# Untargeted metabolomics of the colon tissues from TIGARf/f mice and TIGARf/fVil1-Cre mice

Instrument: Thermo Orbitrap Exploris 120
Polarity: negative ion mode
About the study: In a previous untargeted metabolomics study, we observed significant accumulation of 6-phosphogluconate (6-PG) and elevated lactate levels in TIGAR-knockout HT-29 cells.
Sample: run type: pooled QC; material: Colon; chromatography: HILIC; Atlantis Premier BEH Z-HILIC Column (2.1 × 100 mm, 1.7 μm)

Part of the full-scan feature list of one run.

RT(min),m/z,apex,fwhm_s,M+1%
5.63,740.187,1.4e5,9,-
5.63,111.009,1.2e5,5,-
5.63,430.890,2.8e4,17,-
5.63,784.151,5.2e4,8,-
5.63,467.930,4.8e4,10,-
5.63,196.903,4.1e4,10,-
5.63,516.967,3.6e4,9,-
5.63,591.137,3.4e4,7,-
5.63,250.976,3.1e4,2,-
5.63,522.914,2.5e4,23,-
5.63,298.932,2.4e4,2,-
5.63,236.992,2.4e4,4,-
5.64,369.589,2.5e5,9,-
5.64,509.134,4.5e4,8,-
5.64,115.921,2.4e4,4,-
5.64,85.004,2.3e5,4,-
5.64,203.023,1.7e5,18,-
5.64,192.911,9.6e4,23,-
5.64,320.914,8.8e4,17,-
5.64,650.945,7.4e4,17,-
5.64,427.131,4.7e4,6,-
5.64,382.550,3.5e4,4,-
5.64,478.974,2.9e4,3,-
5.64,763.172,2.4e4,9,-
5.65,338.005,2.8e4,10,-
5.65,155.947,2.3e4,4,-
5.65,345.127,1.0e5,8,-
5.65,408.123,6.1e4,6,-
5.65,568.941,5.4e4,17,-
5.65,339.002,3.6e4,4,-
5.65,806.133,3.2e4,8,-
5.65,729.088,3.2e4,7,-
5.65,236.105,2.8e4,12,-
5.65,269.249,2.4e4,30,-
5.65,262.955,2.2e4,1,-
5.66,376.944,1.4e5,16,-
5.66,405.149,1.0e5,7,-
5.66,370.091,9.3e4,6,-
5.66,168.981,8.7e4,8,-
5.66,549.933,6.8e4,16,-
5.66,487.152,4.8e4,8,-
5.66,177.903,4.1e4,5,-
5.66,461.922,2.9e4,15,-
5.66,569.155,2.4e4,5,-
5.66,578.923,4.5e4,22,-
5.66,991.893,3.9e4,2,-
5.66,218.942,2.7e4,10,-
5.67,179.056,4.7e5,4,-
5.67,305.069,3.1e4,8,-
5.67,568.928,2.7e4,7,-
5.67,203.074,2.6e4,12,-
5.67,382.952,2.2e5,19,-
5.67,442.973,1.1e5,15,-
5.67,628.962,8.9e4,18,-
5.67,276.866,3.5e4,19,-
5.67,421.123,2.6e4,5,-
5.67,128.035,4.8e5,6,-
5.67,324.149,1.4e5,6,-
5.67,176.895,8.3e4,19,-
5.67,723.952,4.6e4,11,-
5.67,524.893,4.0e4,5,-
5.67,381.104,2.3e4,2,-
5.68,546.959,1.9e5,21,-
5.68,135.031,6.0e4,6,-
5.68,165.040,5.9e4,9,-
5.68,565.907,5.7e4,15,-
5.68,707.106,5.7e4,6,-
5.68,323.888,4.9e4,15,-
5.68,398.955,4.0e4,8,-
5.68,685.124,3.2e4,7,-
5.68,386.141,2.9e4,7,-
5.68,452.872,2.6e4,10,-
5.68,202.079,3.4e5,44,-
5.68,90.028,1.4e5,58,-
5.68,701.970,4.4e4,6,-
5.68,332.914,4.0e4,11,-
5.68,443.104,2.5e4,6,-
5.68,811.091,2.4e4,6,-
5.69,74.025,2.5e5,1,-
5.69,195.906,2.5e5,26,13
5.69,722.949,2.4e5,12,-
5.69,101.024,1.4e5,17,-
5.69,201.071,1.1e5,10,-
5.69,678.985,4.5e4,8,-
5.69,584.915,4.0e4,12,-
5.69,496.904,3.5e4,12,-
5.69,530.926,2.7e4,15,-
5.69,851.889,2.4e4,6,-
5.69,238.910,2.1e5,17,-
5.69,126.905,1.6e5,2,-
5.69,760.905,6.8e4,10,-
5.69,200.955,6.5e4,11,-
5.69,310.932,5.9e4,13,-
5.69,176.936,3.9e4,12,-
5.69,104.035,2.9e4,19,-
5.70,243.028,1.5e5,2,-
5.70,464.955,1.5e5,19,-
5.70,87.009,1.1e5,62,-
5.70,788.895,7.0e4,14,-
5.70,829.908,3.6e4,7,-
